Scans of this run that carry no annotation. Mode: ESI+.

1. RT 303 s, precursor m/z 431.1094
<peaks>
431.1111/140
378.9181/12
371.0677/18
237.7660/14
237.0823/1000
195.0351/622
165.0880/12
153.1359/11
152.9918/15
134.9804/74
116.9670/202
59.0606/18
</peaks>

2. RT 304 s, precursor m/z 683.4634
<peaks>
683.4627/1000
666.4580/21
630.2469/10
625.4146/40
623.3022/40
567.2559/67
563.2960/48
494.3987/27
493.3950/9
493.3746/18
410.2590/8
383.2393/8
312.3392/21
59.0625/101
</peaks>

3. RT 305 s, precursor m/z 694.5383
<peaks>
694.5419/138
677.4961/13
677.4427/190
579.5326/1000
577.6866/10
458.4155/48
458.3944/10
407.2739/31
327.2975/12
119.0874/28
</peaks>

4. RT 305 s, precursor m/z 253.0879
<peaks>
253.0893/115
195.0355/1000
152.9889/31
134.9782/60
116.9684/709
114.9521/25
88.9367/19
59.0629/396
</peaks>

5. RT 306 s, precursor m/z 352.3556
<peaks>
352.3569/1000
337.2685/25
335.3357/37
335.3196/25
335.2977/49
335.2752/62
335.2383/99
335.1995/49
317.3141/96
311.0202/238
293.0070/585
292.0750/92
253.2007/64
250.9902/182
233.0005/124
232.9842/538
226.2307/41
195.0432/57
148.8880/98
146.8766/63
146.8701/33
107.0850/70
</peaks>

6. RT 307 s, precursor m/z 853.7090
<peaks>
853.7123/703
836.6794/376
836.6246/13
541.3951/1000
407.3227/16
349.2556/12
291.2137/43
233.1750/84
184.0788/15
175.1334/67
117.0909/33
59.0519/15
</peaks>

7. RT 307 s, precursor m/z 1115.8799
<peaks>
1115.8905/1000
1098.8712/150
1098.8320/52
1084.7665/38
831.6035/660
698.5206/17
697.5649/7
697.5269/48
675.5563/13
638.4641/26
581.4163/12
465.3507/17
407.3002/16
407.2796/8
367.2723/12
349.2785/32
349.2581/42
291.2235/40
233.1777/47
175.1319/49
</peaks>

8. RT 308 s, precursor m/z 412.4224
<peaks>
412.4232/699
354.3696/81
352.0540/202
352.0415/635
311.0194/607
293.0284/184
293.0041/1000
292.0219/368
250.9972/231
232.9857/938
218.0213/951
217.0369/127
217.0169/770
195.0332/135
130.9098/74
100.1127/441
87.0477/40
83.0869/137
59.0629/552
</peaks>

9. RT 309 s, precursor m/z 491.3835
<peaks>
491.3904/259
456.3549/1000
199.1377/165
195.0335/82
100.1156/59
59.0631/928
</peaks>

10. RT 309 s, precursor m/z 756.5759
<peaks>
756.5678/1000
698.5540/50
698.5193/536
697.4976/126
639.4797/121
639.4510/254
638.4699/72
638.4457/95
545.5209/688
545.4899/150
545.4745/45
515.4713/163
514.4842/87
514.4572/376
463.4280/103
366.3705/55
299.2787/83
297.2666/66
241.1970/89
184.0739/248
137.1319/190
135.1140/67
</peaks>

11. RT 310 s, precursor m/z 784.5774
<peaks>
784.5778/1000
767.4727/15
766.5578/58
726.5601/57
699.5400/66
699.5278/99
698.5528/14
697.5133/56
694.5208/7
662.2669/20
309.2945/9
308.2950/14
229.7490/8
186.0746/14
185.0765/29
184.0931/18
184.0701/172
175.1067/7
</peaks>

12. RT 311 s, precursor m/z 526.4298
<peaks>
509.3983/268
327.2050/1000
177.1189/316
133.0900/274
59.0623/68
</peaks>

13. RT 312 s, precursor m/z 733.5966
<peaks>
733.5937/130
675.5407/1000
184.0727/351
</peaks>

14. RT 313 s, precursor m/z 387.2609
<peaks>
387.2661/52
370.3270/34
369.0369/213
357.7576/251
357.2500/1000
356.1018/67
348.7391/83
348.2489/370
327.1175/64
327.0925/112
327.0705/136
326.9950/64
326.9286/64
236.2330/95
222.0201/53
195.0354/285
193.0582/99
193.0257/316
180.9556/48
162.9530/189
118.9248/29
86.1009/41
</peaks>

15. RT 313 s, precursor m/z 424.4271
<peaks>
424.4291/1000
407.3368/164
407.2670/29
407.2385/29
366.3832/54
364.1956/54
259.9648/34
256.9605/68
239.1509/233
230.2450/59
230.1591/32
195.0337/10
177.1146/19
149.0284/43
149.0207/71
133.0835/16
89.0580/50
59.0636/775
</peaks>

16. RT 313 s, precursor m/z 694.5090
<peaks>
677.5109/24
677.4493/126
664.9844/56
654.4180/103
579.5325/1000
492.4792/99
474.4831/52
474.4581/37
458.4239/96
458.4071/33
407.2538/34
348.2345/17
327.2988/22
253.2488/22
184.0749/17
119.0834/10
</peaks>

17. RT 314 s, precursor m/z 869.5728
<peaks>
869.5750/261
816.5724/12
816.5552/21
807.4455/12
749.4861/14
697.5305/16
675.5414/1000
675.4407/22
481.4038/26
480.4027/11
184.0737/247
</peaks>

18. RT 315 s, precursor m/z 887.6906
<peaks>
887.6875/1000
870.6619/490
697.5212/20
693.4253/12
610.5277/15
603.4524/35
603.4077/701
365.2926/12
329.1986/25
321.2364/14
315.1841/8
277.2232/24
277.2091/19
233.1902/31
221.1357/19
177.1130/17
133.1046/7
133.0836/15
87.0431/17
</peaks>

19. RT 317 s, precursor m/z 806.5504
<peaks>
806.5556/1000
760.5436/15
748.5544/6
724.5421/27
706.4598/12
693.4604/11
690.4674/28
689.4637/9
665.4821/9
661.4662/241
660.4612/11
650.4388/18
623.5040/6
621.4325/13
606.4112/8
564.3721/6
550.3488/22
537.3389/19
354.1267/5
222.0888/10
184.0733/207
</peaks>

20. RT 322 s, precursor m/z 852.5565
<peaks>
852.5527/1000
835.5320/115
834.5806/18
575.5009/902
184.0734/141
</peaks>

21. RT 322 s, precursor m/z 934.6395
<peaks>
934.6378/1000
931.6365/5
917.6093/12
899.6005/18
861.5480/37
843.5417/24
805.4878/105
787.4770/31
749.4247/301
731.4139/128
693.3621/194
675.3517/81
639.4240/37
637.2985/140
619.2860/60
583.3624/38
581.2371/92
563.2253/50
527.2998/164
471.2373/99
415.1751/78
219.1745/6
</peaks>

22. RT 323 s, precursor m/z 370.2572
<peaks>
370.2590/1000
361.2480/254
360.1042/14
262.2531/281
240.0213/102
222.0219/76
180.9660/29
162.9655/54
162.9470/214
136.9284/60
118.9197/61
104.1042/22
100.1134/29
95.0819/14
59.0624/34
55.0588/16
</peaks>

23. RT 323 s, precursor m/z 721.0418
<peaks>
721.0367/1000
691.4980/162
518.5126/208
518.4824/36
501.4943/79
501.4806/21
500.4839/154
500.4628/10
100.1120/18
67.0542/7
</peaks>

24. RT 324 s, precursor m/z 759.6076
<peaks>
701.5567/1000
683.5775/15
185.0790/11
184.0735/356
</peaks>

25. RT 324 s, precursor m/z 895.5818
<peaks>
895.5843/100
701.5571/1000
184.0722/182
</peaks>

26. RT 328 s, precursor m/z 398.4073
<peaks>
381.3806/84
363.2240/33
340.3582/260
338.9797/48
303.9717/60
278.0486/58
277.0188/57
256.9754/28
149.0250/32
59.0625/1000
</peaks>

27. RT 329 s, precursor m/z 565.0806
<peaks>
565.0838/89
371.0525/1000
369.8745/11
353.0477/20
329.0065/127
310.9927/51
294.9997/14
268.9490/41
195.0348/293
159.0166/12
116.9675/46
</peaks>

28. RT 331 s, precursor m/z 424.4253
<peaks>
424.4234/424
418.1984/70
407.3496/52
407.3270/21
364.7737/60
364.7543/101
364.2552/708
364.1851/20
355.7540/30
355.2791/22
355.2510/179
252.1436/17
251.2612/29
250.2485/78
239.1501/60
222.0294/27
184.0675/21
180.9564/19
162.9464/112
149.0238/24
59.0846/18
59.0629/1000
</peaks>

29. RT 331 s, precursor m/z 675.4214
<peaks>
675.4207/1000
673.2679/16
657.5374/29
184.0728/473
</peaks>

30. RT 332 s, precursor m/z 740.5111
<peaks>
740.5054/1000
711.5562/11
709.5210/11
709.0643/17
709.0211/11
681.4590/11
653.4584/113
653.4266/26
653.4147/24
519.3718/24
250.2562/10
195.0347/19
184.0735/114
125.0223/7
119.0856/32
88.0771/56
</peaks>

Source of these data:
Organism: Homo sapiens
Material: fasted plasma
Clinical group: healthy control
Method: positive mode QTOF
Title: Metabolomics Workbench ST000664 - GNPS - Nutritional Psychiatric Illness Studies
